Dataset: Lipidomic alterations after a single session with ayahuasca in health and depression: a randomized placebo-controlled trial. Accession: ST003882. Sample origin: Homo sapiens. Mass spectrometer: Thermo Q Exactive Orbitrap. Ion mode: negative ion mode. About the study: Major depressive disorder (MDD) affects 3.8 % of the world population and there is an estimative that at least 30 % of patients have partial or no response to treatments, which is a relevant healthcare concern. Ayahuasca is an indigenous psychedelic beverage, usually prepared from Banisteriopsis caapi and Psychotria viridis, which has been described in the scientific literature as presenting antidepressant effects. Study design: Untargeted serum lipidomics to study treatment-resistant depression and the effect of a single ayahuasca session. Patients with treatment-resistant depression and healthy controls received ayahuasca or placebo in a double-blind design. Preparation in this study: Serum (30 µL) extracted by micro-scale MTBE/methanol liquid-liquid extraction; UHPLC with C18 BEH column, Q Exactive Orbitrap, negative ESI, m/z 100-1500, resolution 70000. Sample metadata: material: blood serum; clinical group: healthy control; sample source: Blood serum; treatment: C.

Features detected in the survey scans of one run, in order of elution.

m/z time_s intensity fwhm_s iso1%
236.1054 749 2.3e5 11 -
144.1110 749 2.1e5 6 -
365.0316 750 5.4e5 62 -
523.2554 750 3.6e5 16 -
385.2232 750 3.1e5 32 -
355.1526 750 3.0e5 6 -
197.0820 750 3.0e5 25 -
187.0099 750 3.0e5 65 -
178.1237 750 2.7e5 30 -
209.0671 750 2.5e5 16 -
241.0713 750 2.5e5 7 -
383.3168 750 2.4e5 7 -
489.1907 750 2.2e5 6 -
208.0155 751 2.8e5 67 -
167.9317 751 2.5e5 9 -
269.1029 751 2.4e5 14 -
141.0533 751 1.8e5 8 -
392.1563 752 2.9e5 41 -
211.0976 752 2.9e5 38 -
478.2293 752 2.7e5 3 -
313.2748 752 2.7e5 11 -
279.1637 752 2.5e5 12 -
353.2156 752 3.0e5 11 -
112.0768 752 2.6e5 14 -
197.9631 752 2.5e5 8 -
328.1839 752 2.3e5 14 -
245.1757 752 2.1e5 5 -
125.0432 753 2.8e5 24 -
323.0903 753 2.4e5 9 -
253.1075 753 2.4e5 18 -
389.2902 753 2.2e5 7 -
284.9905 753 2.2e5 12 -
202.0294 754 5.2e5 4 -
467.3127 754 4.1e5 7 -
110.9758 754 3.1e5 49 -
341.1603 754 2.6e5 21 -
321.1557 754 2.4e5 3 -
353.3060 754 2.2e5 10 -
394.2704 754 2.1e5 8 -
431.1918 754 2.1e5 4 -
522.2554 754 1.9e5 7 -
327.2178 754 3.0e5 24 -
227.0537 754 2.7e5 18 -
329.1969 754 2.6e5 11 -
501.3068 754 2.6e5 12 -
352.2128 754 2.2e5 9 -
362.9820 754 1.9e5 4 -
421.1634 754 1.8e5 7 -
341.2228 755 2.3e5 4 -
153.0226 755 2.3e5 14 -
125.0608 755 2.0e5 7 -
395.3529 755 1.8e5 5 -
509.3541 756 4.0e5 20 -
259.0825 756 2.7e5 8 -
424.3879 756 2.4e5 9 -
451.3793 757 2.5e5 4 -
287.9944 757 2.4e5 39 -
359.2439 757 2.2e5 11 -
347.2075 757 2.1e5 24 -
341.3059 757 2.0e5 7 -
561.2892 757 1.9e5 7 -
550.2865 757 1.8e5 6 -
423.4207 757 2.6e5 14 -
399.2754 757 2.3e5 4 -
357.1560 757 2.2e5 9 -
385.2233 757 2.2e5 19 -
445.2077 757 2.2e5 17 -
443.0451 757 2.0e5 7 -
447.0353 757 1.9e5 10 -
525.2467 757 1.9e5 9 -
127.0401 758 3.4e5 88 -
360.0168 758 2.9e5 55 -
487.2905 758 2.5e5 13 -
231.1237 758 2.4e5 14 -
337.1061 758 2.1e5 4 -
487.2544 759 2.8e5 21 -
371.2801 759 2.6e5 5 -
383.3168 760 2.1e5 4 -
523.0207 760 2.1e5 10 -
510.2554 760 2.0e5 4 -
122.0328 760 1.9e5 5 -
439.3793 760 1.7e5 6 -
337.2052 760 2.4e5 4 -
380.1571 760 2.3e5 43 -
133.9917 761 4.1e5 55 -
409.3323 761 2.7e5 7 -
425.2759 761 2.5e5 20 -
309.1531 761 2.3e5 14 -
137.0275 762 4.9e5 23 -
438.1981 762 2.9e5 20 -
257.2395 762 2.5e5 8 -
483.1733 762 1.8e5 8 -
144.1111 762 1.9e5 7 -
478.2293 763 2.9e5 19 -
141.0112 763 2.3e5 15 -
341.2228 763 1.9e5 6 -
255.0876 764 3.0e5 72 -
130.9922 764 2.7e5 12 -
203.0926 764 2.6e5 46 -
467.3739 764 2.5e5 5 -
367.1345 764 2.1e5 7 -
439.2103 764 2.0e5 7 -
186.0311 764 1.6e5 8 -
283.2559 764 1.6e5 4 -
481.2215 764 1.6e5 7 -
343.0370 765 2.4e5 29 -
321.1555 765 2.3e5 24 -
508.2398 765 2.1e5 14 -
407.1478 765 2.1e5 19 -
383.3167 765 2.1e5 10 -
495.4418 765 2.0e5 8 -
168.0301 765 1.9e5 6 -
377.9666 765 3.1e5 26 -
325.1059 765 2.7e5 26 -
469.1577 765 2.3e5 4 -
361.9892 765 2.2e5 12 -
313.2022 765 2.0e5 19 -
357.2283 765 1.9e5 24 -
436.1824 766 2.4e5 24 -
389.2906 766 1.8e5 5 -
489.2702 767 2.8e5 7 -
443.2288 767 2.4e5 9 -
496.2401 767 2.3e5 7 -
353.2157 767 2.1e5 6 -
420.1876 767 2.0e5 9 -
339.1578 768 2.9e5 59 -
464.2136 768 2.6e5 7 -
379.1979 768 2.5e5 12 -
314.1685 768 2.1e5 16 -
269.1028 768 1.9e5 8 -
334.9706 768 1.9e5 15 -
438.2345 768 1.6e5 6 -
373.2232 769 2.4e5 13 -
399.2027 769 2.2e5 20 -
357.1322 769 2.2e5 8 -
247.1186 769 2.1e5 14 -
214.1894 769 1.8e5 5 -
231.1237 769 1.6e5 9 -
241.0716 770 3.2e5 28 -
437.1950 770 3.0e5 24 -
325.1422 770 2.8e5 50 -
369.1683 770 2.3e5 12 -
328.1684 770 1.7e5 9 -
351.1216 770 4.0e5 56 -
295.0954 770 3.4e5 31 -
519.1491 770 3.2e5 65 -
509.2523 770 2.6e5 29 -
509.3561 770 2.4e5 8 -
233.1031 770 2.4e5 19 -
323.2208 770 2.2e5 4 -
253.1080 770 2.0e5 7 -
425.2760 771 2.6e5 6 -
339.1217 771 2.4e5 12 -
295.1315 771 2.3e5 20 -
391.1979 771 2.1e5 8 -
382.1304 771 2.0e5 5 -
553.2782 771 1.7e5 6 -
337.1062 772 2.9e5 13 -
425.1949 772 2.6e5 16 -
447.2234 772 2.3e5 6 -
293.1163 772 2.1e5 13 -
363.1216 772 2.1e5 7 -
135.0451 772 2.0e5 8 -
284.9905 772 1.9e5 7 -
381.2049 773 2.8e5 17 -
125.0608 773 1.9e5 7 -
149.0607 773 1.8e5 4 -
280.0401 773 1.7e5 7 -
422.3020 773 1.7e5 6 -
552.2664 773 3.0e5 18 -
203.9826 773 2.4e5 32 -
452.2140 773 2.2e5 23 -
313.1296 773 2.1e5 12 -
182.9500 773 2.0e5 7 -
408.1509 773 1.8e5 11 -
397.2448 774 1.9e5 9 -
399.1788 774 1.6e5 5 -
395.1838 775 3.4e5 34 -
367.2855 775 2.1e5 9 -
486.3094 775 2.0e5 9 -
396.1463 775 4.6e5 27 -
297.1349 775 2.2e5 9 -
214.1085 775 1.9e5 5 -
453.1904 775 1.9e5 4 -
465.2254 775 1.5e5 6 -
381.1685 776 4.1e5 41 -
309.1111 776 3.6e5 103 -
355.1528 776 3.0e5 34 -
510.2553 776 2.4e5 13 -
343.1400 776 2.3e5 9 -
323.0905 776 2.3e5 19 -
455.2057 776 2.3e5 14 -
465.1897 776 2.2e5 15 -
489.2707 776 1.8e5 10 -
178.9782 777 5.0e5 49 -
367.1527 777 4.1e5 95 -
279.1006 777 3.6e5 19 -
211.0976 777 2.2e5 14 -
335.2359 777 2.2e5 14 -
341.1372 778 4.2e5 60 -
